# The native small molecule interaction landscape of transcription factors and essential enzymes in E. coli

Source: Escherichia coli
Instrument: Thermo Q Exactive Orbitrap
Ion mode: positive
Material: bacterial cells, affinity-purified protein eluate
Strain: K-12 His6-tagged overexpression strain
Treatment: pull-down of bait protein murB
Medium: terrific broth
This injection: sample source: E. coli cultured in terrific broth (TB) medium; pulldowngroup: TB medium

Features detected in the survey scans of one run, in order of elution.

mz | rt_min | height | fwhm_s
329.245 | 3.69 | 4.7e4 | 36
293.243 | 3.73 | 5.8e4 | 91
137.115 | 3.75 | 5.8e4 | 49
125.113 | 3.75 | 3.7e4 | 8
184.888 | 3.77 | 4.7e4 | 27
317.210 | 3.80 | 3.8e4 | 23
121.130 | 3.80 | 3.6e4 | 14
509.140 | 3.82 | 5.3e4 | 13
118.225 | 3.82 | 3.5e4 | 17
202.216 | 3.84 | 5.2e4 | 33
224.257 | 3.84 | 3.7e4 | 12
196.070 | 3.84 | 3.6e4 | 10
233.079 | 3.84 | 3.2e4 | 13
160.133 | 3.88 | 6.8e4 | 17
375.267 | 3.88 | 6.7e4 | 15
118.020 | 3.88 | 2.8e4 | 6
159.149 | 3.90 | 5.0e4 | 32
204.251 | 3.97 | 4.6e4 | 10
509.140 | 4.01 | 5.4e4 | 55
329.246 | 4.03 | 5.8e4 | 18
143.154 | 4.05 | 4.0e4 | 13
126.127 | 4.07 | 5.9e4 | 29
222.148 | 4.12 | 3.0e4 | 14
158.986 | 4.14 | 5.0e4 | 15
436.014 | 4.16 | 4.2e4 | 33
235.330 | 4.18 | 6.5e4 | 9
118.020 | 4.18 | 3.0e4 | 13
553.129 | 4.20 | 6.5e4 | 23
204.247 | 4.22 | 4.6e4 | 20
370.042 | 4.27 | 4.4e4 | 27
877.818 | 4.31 | 4.7e4 | 28
525.083 | 4.31 | 3.4e4 | 10
531.148 | 4.33 | 5.8e4 | 19
352.032 | 4.35 | 5.7e4 | 31
260.063 | 4.37 | 5.9e4 | 49
286.248 | 4.39 | 7.4e4 | 10
302.228 | 4.41 | 6.1e4 | 64
324.169 | 4.44 | 4.6e4 | 12
235.336 | 4.46 | 8.2e4 | 10
329.246 | 4.46 | 5.6e4 | 15
169.133 | 4.46 | 4.8e4 | 9
177.055 | 4.46 | 4.0e4 | 22
367.147 | 4.48 | 5.2e4 | 17
282.044 | 4.48 | 5.1e4 | 17
265.359 | 4.50 | 8.9e4 | 9
118.151 | 4.50 | 5.2e4 | 12
152.070 | 4.50 | 4.9e4 | 20
317.210 | 4.50 | 4.4e4 | 14
116.962 | 4.52 | 5.0e4 | 17
241.230 | 4.61 | 4.2e4 | 11
399.160 | 4.63 | 7.4e4 | 63
126.127 | 4.63 | 5.8e4 | 15
115.964 | 4.63 | 4.3e4 | 9
118.150 | 4.65 | 4.1e4 | 6
226.904 | 4.67 | 5.4e4 | 15
352.032 | 4.67 | 4.9e4 | 8
309.168 | 4.69 | 6.3e4 | 10
137.115 | 4.69 | 5.0e4 | 24
204.251 | 4.71 | 4.8e4 | 43
404.179 | 4.73 | 6.0e4 | 55
319.167 | 4.73 | 5.6e4 | 19
144.138 | 4.73 | 4.1e4 | 17
324.169 | 4.78 | 5.3e4 | 8
292.180 | 4.78 | 5.1e4 | 18
709.185 | 4.80 | 5.2e4 | 22
516.275 | 4.80 | 4.4e4 | 9
1067.416 | 4.82 | 7.7e4 | 212
321.168 | 4.82 | 3.6e4 | 13
877.818 | 4.86 | 5.5e4 | 13
137.115 | 4.86 | 4.7e4 | 10
224.257 | 4.86 | 3.2e4 | 10
329.246 | 4.88 | 6.0e4 | 6
241.230 | 4.88 | 4.4e4 | 15
302.219 | 4.90 | 4.3e4 | 15
204.247 | 4.90 | 3.5e4 | 8
144.927 | 4.93 | 5.5e4 | 15
180.101 | 4.93 | 5.1e4 | 65
121.130 | 4.93 | 3.6e4 | 10
319.167 | 4.97 | 7.6e4 | 13
282.044 | 5.01 | 5.7e4 | 9
536.234 | 5.03 | 6.1e4 | 43
531.148 | 5.05 | 5.2e4 | 40
326.053 | 5.07 | 5.8e4 | 6
192.174 | 5.12 | 6.6e4 | 9
204.251 | 5.14 | 5.4e4 | 15
152.070 | 5.16 | 5.7e4 | 19
329.246 | 5.18 | 5.2e4 | 18
118.020 | 5.18 | 4.5e4 | 9
204.246 | 5.20 | 4.6e4 | 9
324.170 | 5.22 | 7.2e4 | 11
355.196 | 5.24 | 6.8e4 | 52
240.221 | 5.24 | 4.9e4 | 10
381.190 | 5.27 | 8.8e4 | 6
342.197 | 5.31 | 5.8e4 | 32
126.127 | 5.35 | 4.7e4 | 8
132.138 | 5.37 | 4.2e4 | 13
369.150 | 5.39 | 9.0e4 | 37
160.133 | 5.39 | 7.8e4 | 44
152.070 | 5.39 | 3.9e4 | 10
164.929 | 5.48 | 3.5e4 | 13
709.185 | 5.52 | 5.1e4 | 37
366.149 | 5.54 | 8.9e4 | 20
399.160 | 5.54 | 5.8e4 | 19
292.180 | 5.60 | 5.5e4 | 14
459.111 | 5.62 | 7.7e4 | 19
419.118 | 5.62 | 4.9e4 | 9
355.196 | 5.62 | 4.7e4 | 10
514.252 | 5.62 | 4.2e4 | 10
202.216 | 5.67 | 4.4e4 | 24
164.143 | 5.71 | 6.0e4 | 62
181.131 | 5.73 | 7.3e4 | 32
363.147 | 5.73 | 6.9e4 | 28
877.818 | 5.73 | 6.3e4 | 38
121.130 | 5.73 | 5.4e4 | 14
553.130 | 5.73 | 4.7e4 | 14
326.053 | 5.77 | 6.6e4 | 22
209.201 | 5.77 | 5.9e4 | 11
234.917 | 5.79 | 7.1e4 | 24
118.152 | 5.79 | 4.9e4 | 11
341.996 | 5.84 | 6.7e4 | 37
197.164 | 5.86 | 5.6e4 | 8
168.945 | 5.88 | 6.1e4 | 19
186.911 | 5.88 | 6.0e4 | 22
392.024 | 5.88 | 5.7e4 | 18
180.101 | 5.88 | 5.1e4 | 22
156.990 | 5.90 | 7.3e4 | 22
218.189 | 5.90 | 6.7e4 | 24
404.179 | 5.90 | 5.6e4 | 23
208.938 | 5.94 | 6.7e4 | 25
181.100 | 5.94 | 5.9e4 | 20
536.234 | 5.96 | 7.5e4 | 50
157.988 | 5.96 | 7.2e4 | 10
355.196 | 6.01 | 5.3e4 | 14
399.160 | 6.03 | 6.5e4 | 6
287.232 | 6.05 | 8.7e4 | 9
156.078 | 6.09 | 4.8e4 | 15
186.221 | 6.24 | 4.5e4 | 9
132.138 | 6.26 | 5.7e4 | 14
516.315 | 6.30 | 8.4e4 | 28
202.216 | 6.34 | 3.9e4 | 11
152.070 | 6.40 | 6.4e4 | 38
324.169 | 6.42 | 7.6e4 | 37
357.144 | 6.45 | 7.2e4 | 19
204.251 | 6.49 | 7.8e4 | 15
329.246 | 6.49 | 7.8e4 | 27
292.180 | 6.49 | 5.4e4 | 19
218.189 | 6.51 | 8.6e4 | 30
186.110 | 6.57 | 9.0e4 | 27
401.108 | 6.57 | 8.3e4 | 12
362.133 | 6.57 | 7.5e4 | 27
368.151 | 6.57 | 6.9e4 | 40
342.197 | 6.57 | 5.0e4 | 16
441.371 | 6.61 | 8.9e4 | 6
234.855 | 6.63 | 4.9e4 | 11
120.138 | 6.69 | 6.9e4 | 9
202.216 | 6.74 | 6.3e4 | 17
359.134 | 6.78 | 6.2e4 | 10
651.389 | 6.84 | 7.8e4 | 7
363.132 | 6.86 | 9.0e4 | 29
317.219 | 6.86 | 8.6e4 | 10
483.382 | 6.88 | 9.2e4 | 21
1067.416 | 6.90 | 9.4e4 | 112
445.125 | 6.90 | 5.2e4 | 20
118.151 | 6.96 | 8.5e4 | 12
181.131 | 6.96 | 6.5e4 | 7
381.127 | 7.13 | 9.5e4 | 48
367.137 | 7.35 | 8.0e4 | 10
421.272 | 8.23 | 7.6e4 | 13
182.190 | 8.27 | 8.5e4 | 8
